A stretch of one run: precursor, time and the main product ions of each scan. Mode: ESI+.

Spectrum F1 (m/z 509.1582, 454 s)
**BIG PEAKS [>33%]** 251.0700	281.0789
**MID-SIZE PEAKS [8-33%]** 195.0021	265.0848	269.0838	282.0846	299.0922	506.2397	507.2690
**SMALL PEAKS [<8%]** 216.1430	252.0612	252.2337	263.0275	283.0851	292.1155	313.2759	410.1239	506.3029

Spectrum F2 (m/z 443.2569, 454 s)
**BIG PEAKS [>33%]** 183.0437	441.1172
**MID-SIZE PEAKS [8-33%]** 95.0845	141.0208	147.0867	152.0371	155.0093	179.1192	188.9972	195.1168	243.2132	285.0549	287.1267	289.2513	330.1436	354.1974	404.1959	425.3507

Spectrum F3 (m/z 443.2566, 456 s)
**BIG PEAKS [>33%]** 183.0423
**MID-SIZE PEAKS [8-33%]** 95.0845	133.1093	149.1337	151.0086	155.0112	184.0492	261.2253	319.1823	353.1913	404.1932	441.1157	441.2134
**SMALL PEAKS [<8%]** 306.0956	327.1079	365.1976	407.1397	440.2484

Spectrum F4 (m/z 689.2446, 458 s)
**BIG PEAKS [>33%]** 483.1665	539.1938	615.2107	643.2028	644.2083	645.2035	689.2433
**MID-SIZE PEAKS [8-33%]** 427.1770	455.1679	484.1704	485.1617	523.1608	527.1506	528.1657	557.2113	602.2427	604.2496	646.2049

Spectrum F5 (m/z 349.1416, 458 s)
**BIG PEAKS [>33%]** 349.1435
**SMALL PEAKS [<8%]** 85.0647	98.1068	121.9917	171.9956	208.0717	220.0844	229.0863	234.0839	240.9971	246.1893	286.0449	291.1693	297.6940	329.0033	329.3231	331.0512	347.2231

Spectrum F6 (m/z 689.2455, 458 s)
**BIG PEAKS [>33%]** 539.1938	602.2378	615.2118	643.2067	644.2058
**MID-SIZE PEAKS [8-33%]** 455.1760	456.1703	483.1605	484.1783	510.1496	527.1551	528.1693	529.1572	555.1935	603.2346	616.2125	645.2054	689.2469

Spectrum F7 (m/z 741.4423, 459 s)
**BIG PEAKS [>33%]** 283.1504	301.1630	335.2609	543.3719	561.3824
**MID-SIZE PEAKS [8-33%]** 145.0987	191.1061	261.2236	265.0988	265.1386	267.1645	284.1597	285.1682	349.1385	436.1944	459.1923	513.2805	562.3794

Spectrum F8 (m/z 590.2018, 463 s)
**BIG PEAKS [>33%]** 590.2006
**MID-SIZE PEAKS [8-33%]** 81.0312	243.1725	265.0815	268.0582	308.0871	310.0728	310.1072	323.1165	324.1212	345.2467	349.1397	350.1471	361.2355	562.1652
**SMALL PEAKS [<8%]** 322.1055	338.1013	514.1125

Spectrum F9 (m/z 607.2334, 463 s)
**BIG PEAKS [>33%]** 349.1426
**MID-SIZE PEAKS [8-33%]** 229.0825	243.1756	301.0696	346.2437	350.1435	386.1070
**SMALL PEAKS [<8%]** 173.0537	244.1721	259.0999	265.0788	287.0488	295.1113	340.1227	351.1509	395.1169	407.1849	517.8321

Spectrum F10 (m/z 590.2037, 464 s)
**BIG PEAKS [>33%]** 590.2019
**MID-SIZE PEAKS [8-33%]** 224.0675	268.0628	324.1198	349.1421	361.2374
**SMALL PEAKS [<8%]** 81.0312	243.0532	282.0765	293.0710	298.1314	306.1093	308.0893	310.1110	325.1211	350.1432	498.0971	560.1599

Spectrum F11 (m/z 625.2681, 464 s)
**BIG PEAKS [>33%]** 301.1455	565.2455	607.2440	623.3040
**MID-SIZE PEAKS [8-33%]** 113.0694	312.1034	327.1597	399.2101	409.1349	421.2083	426.6560	452.0997	464.2089	493.2148	566.2547	593.2548	607.2975	623.0721

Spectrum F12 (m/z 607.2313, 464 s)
**BIG PEAKS [>33%]** 349.1411
**MID-SIZE PEAKS [8-33%]** 301.0697	345.2440	346.2440	350.1449	361.2262	605.4352
**SMALL PEAKS [<8%]** 81.0721	121.0977	229.0862	264.2066	267.1228	280.9991	281.0854	347.2447	454.7236	501.7643	571.1322

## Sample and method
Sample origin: Citrus sinensis
Mass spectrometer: maXis 4G
Preparation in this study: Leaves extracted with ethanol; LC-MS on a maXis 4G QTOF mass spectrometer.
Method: maXis 4G LC-MS
Material: leaf
Extract: ethanol
Study: UCR citrus survivor study orchard samples 2018
Tags: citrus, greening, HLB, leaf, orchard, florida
